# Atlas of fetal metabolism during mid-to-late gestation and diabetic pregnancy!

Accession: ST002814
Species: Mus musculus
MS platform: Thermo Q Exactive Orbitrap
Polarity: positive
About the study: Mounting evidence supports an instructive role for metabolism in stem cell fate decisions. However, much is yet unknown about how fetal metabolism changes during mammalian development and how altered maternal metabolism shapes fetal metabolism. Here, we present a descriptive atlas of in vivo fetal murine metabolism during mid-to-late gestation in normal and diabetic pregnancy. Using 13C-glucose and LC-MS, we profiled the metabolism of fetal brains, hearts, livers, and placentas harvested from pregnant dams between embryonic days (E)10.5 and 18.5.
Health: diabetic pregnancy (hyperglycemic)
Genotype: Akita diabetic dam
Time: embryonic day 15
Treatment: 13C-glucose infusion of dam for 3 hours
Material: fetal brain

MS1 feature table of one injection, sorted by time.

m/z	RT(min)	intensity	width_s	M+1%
410.1823	25.70	4.8e3	60	-
270.2777	25.70	4.3e3	29	-
155.0694	25.70	4.2e3	54	-
383.2018	25.70	4.0e3	56	-
212.1287	25.76	3.1e4	42	-
212.1036	25.76	2.7e4	81	-
212.0124	25.76	1.9e4	25	-
228.2673	25.76	8.6e3	96	-
212.0522	25.76	8.0e3	85	-
91.0543	25.76	5.6e3	64	-
122.0961	25.76	4.8e3	192	-
241.1434	25.76	4.6e3	165	-
171.1369	25.82	2.5e4	43	-
422.1821	25.82	4.6e3	54	-
202.2155	25.88	2.6e4	39	-
171.1046	25.88	7.6e3	114	-
200.1714	25.88	5.0e3	35	-
346.0298	25.88	4.1e3	28	-
212.1245	25.94	2.7e4	42	-
452.3917	25.94	5.0e3	46	-
238.1984	25.94	4.5e3	50	-
201.1475	25.94	4.3e3	35	-
110.0599	25.94	4.0e3	28	-
142.0258	25.94	3.9e3	39	-
231.0494	26.00	5.1e3	39	-
194.1280	26.00	4.7e3	134	-
299.1583	26.00	4.1e3	28	-
490.9772	26.06	6.3e3	35	-
192.1374	26.06	5.0e3	136	-
164.0910	26.06	4.0e3	28	-
212.0693	26.12	7.4e3	53	-
212.1752	26.18	1.9e4	80	-
139.0747	26.18	4.2e3	88	-
198.1481	26.29	5.5e3	77	-
195.1369	26.29	4.3e3	39	-
167.0808	26.35	4.5e3	35	-
324.1423	26.35	4.3e3	25	-
171.1232	26.41	3.6e3	28	-
212.0103	26.47	1.5e4	46	-
213.1946	26.47	4.9e3	45	-
199.0958	26.47	4.6e3	70	-
104.0589	26.47	4.6e3	35	-
234.0367	26.47	4.2e3	31	-
254.1484	26.47	4.2e3	56	-
190.1154	26.47	3.6e3	38	-
200.2362	26.53	8.0e3	116	-
194.1529	26.59	8.5e3	66	-
82.0528	26.59	3.9e3	28	-
180.1123	26.59	3.5e3	25	-
323.1679	26.65	4.5e3	32	-
230.1294	26.65	4.2e3	14	-
138.0907	26.65	3.8e3	14	-
174.1844	26.70	5.7e3	25	-
158.1896	26.76	3.6e4	70	-
214.2156	26.76	7.9e3	53	-
200.1715	26.76	4.4e3	25	-
190.1429	26.76	3.9e3	59	-
285.1788	26.76	3.8e3	32	-
157.1329	26.82	5.3e3	144	-
110.0598	26.82	4.0e3	21	-
186.2208	26.88	4.3e4	162	11
212.0727	26.88	1.1e4	138	-
212.1376	26.88	8.7e3	42	-
361.1733	26.88	3.7e3	38	-
245.2096	26.94	4.6e3	99	-
89.0711	26.94	4.5e3	87	-
171.1196	26.99	8.7e3	52	-
388.3399	26.99	4.8e3	80	-
383.2018	26.99	4.6e3	55	-
204.0856	26.99	4.5e3	35	-
234.1146	26.99	4.0e3	45	-
212.0631	27.05	3.1e4	41	-
119.0852	27.05	4.5e3	35	-
171.0887	27.11	9.5e3	21	-
171.1047	27.11	6.9e3	66	-
298.2724	27.11	4.5e3	56	-
240.1216	27.11	4.1e3	31	-
137.0243	27.17	4.3e3	24	-
344.2255	27.17	3.7e3	35	-
153.0499	27.22	4.5e3	98	-
570.4542	27.28	4.9e3	62	-
199.1319	27.28	4.5e3	59	-
472.2061	27.34	5.1e3	21	-
257.0608	27.34	4.4e3	21	-
496.4183	27.34	3.9e3	24	-
252.2054	27.51	4.7e3	28	-
173.1276	27.57	4.4e3	41	-
171.1195	27.63	7.5e3	24	-
